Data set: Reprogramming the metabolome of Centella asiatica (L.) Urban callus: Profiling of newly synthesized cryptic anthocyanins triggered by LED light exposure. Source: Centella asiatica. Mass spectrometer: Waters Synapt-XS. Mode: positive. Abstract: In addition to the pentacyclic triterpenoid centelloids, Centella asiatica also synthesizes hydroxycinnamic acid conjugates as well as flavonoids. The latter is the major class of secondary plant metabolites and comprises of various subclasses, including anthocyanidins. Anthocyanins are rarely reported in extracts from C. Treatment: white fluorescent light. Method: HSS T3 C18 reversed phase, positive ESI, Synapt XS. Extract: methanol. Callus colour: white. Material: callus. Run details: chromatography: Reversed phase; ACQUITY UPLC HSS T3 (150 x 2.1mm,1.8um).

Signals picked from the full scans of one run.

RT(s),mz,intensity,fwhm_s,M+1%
924,248.189,8.1e2,24,-
924,207.142,3.2e2,9,-
924,166.109,4.5e2,3,-
924,187.141,4.3e2,41,-
925,281.270,2.8e2,4,-
925,283.286,2.7e2,4,-
925,230.157,3.4e2,3,-
926,319.248,3.1e2,7,-
926,217.121,3.1e2,6,-
926,297.266,2.9e2,5,-
926,276.218,3.2e2,2,-
926,342.129,3.5e2,18,-
927,355.311,4.0e2,2,-
927,575.547,4.6e2,2,-
928,709.553,3.1e2,3,-
928,183.135,2.3e2,2,-
929,183.138,3.0e2,5,-
929,297.260,2.7e2,6,-
929,199.197,2.7e2,6,-
929,230.162,3.0e2,3,-
929,360.271,2.5e2,4,-
929,355.319,2.9e2,3,-
930,280.118,2.8e2,3,-
930,281.271,3.0e2,4,-
930,295.247,4.3e2,3,-
930,267.289,2.3e2,6,-
930,355.311,3.6e2,3,-
931,363.239,2.4e2,2,-
931,363.250,3.3e2,1,-
931,225.158,2.7e2,2,-
931,230.158,4.2e2,7,-
931,262.165,4.1e2,3,-
932,277.203,5.6e2,2,-
932,225.153,4.1e2,19,-
932,174.142,3.7e2,19,-
932,297.271,2.6e2,2,-
932,575.544,6.1e2,5,-
932,207.142,3.1e2,9,-
933,539.369,6.3e2,1,-
933,267.291,2.3e2,8,-
933,709.532,3.1e2,9,-
933,281.266,2.7e2,4,-
933,229.160,4.5e2,36,-
933,199.196,3.3e2,5,-
934,269.228,3.5e2,3,-
934,217.122,3.1e2,11,-
934,497.381,2.6e2,3,-
935,313.262,7.5e2,1,24
935,335.245,3.1e2,6,-
935,365.132,2.5e2,4,-
935,522.389,2.4e2,2,48
935,267.288,2.3e2,2,-
935,230.159,2.9e2,3,-
935,319.245,3.0e2,5,-
935,733.538,2.5e2,14,-
936,677.949,3.8e2,3,38
936,342.127,3.7e2,2,-
936,360.276,3.0e2,3,-
936,680.430,2.4e2,3,62
936,577.565,2.3e2,9,-
936,677.962,3.6e2,3,74
936,357.293,2.4e2,3,-
936,382.323,7.1e2,3,-
936,653.459,3.8e2,3,77
937,633.920,7.8e2,2,81
937,655.937,6.0e2,3,79
937,658.414,4.0e2,2,-
937,522.401,3.0e2,3,-
937,636.396,6.0e2,2,58
937,360.336,3.2e2,2,-
937,658.899,2.3e2,2,-
937,301.093,2.3e2,3,-
937,631.443,5.3e2,2,72
937,636.406,4.6e2,3,75
937,570.839,2.4e2,1,-
937,631.432,4.0e2,2,95
937,612.923,2.4e2,2,53
937,396.282,2.4e2,2,34
938,592.375,8.3e2,2,63
938,614.383,8.1e2,3,24
938,355.246,6.7e2,2,26
938,609.925,4.0e2,2,-
938,588.411,2.9e2,1,-
938,634.914,2.9e2,1,-
938,365.131,2.4e2,2,-
938,590.381,7.1e2,2,-
938,587.410,6.0e2,2,74
938,609.432,4.9e2,3,78
938,400.292,3.6e2,1,-
938,593.381,2.4e2,2,-
938,226.112,2.4e2,3,-
938,579.402,2.3e2,3,-
938,587.418,6.4e2,3,70
938,521.375,2.6e2,1,-
938,514.410,5.4e2,2,33
938,404.370,4.7e2,2,-
938,568.891,3.8e2,2,-
938,548.868,3.2e2,1,-
938,226.118,2.4e2,3,-
939,543.383,6.9e2,2,-
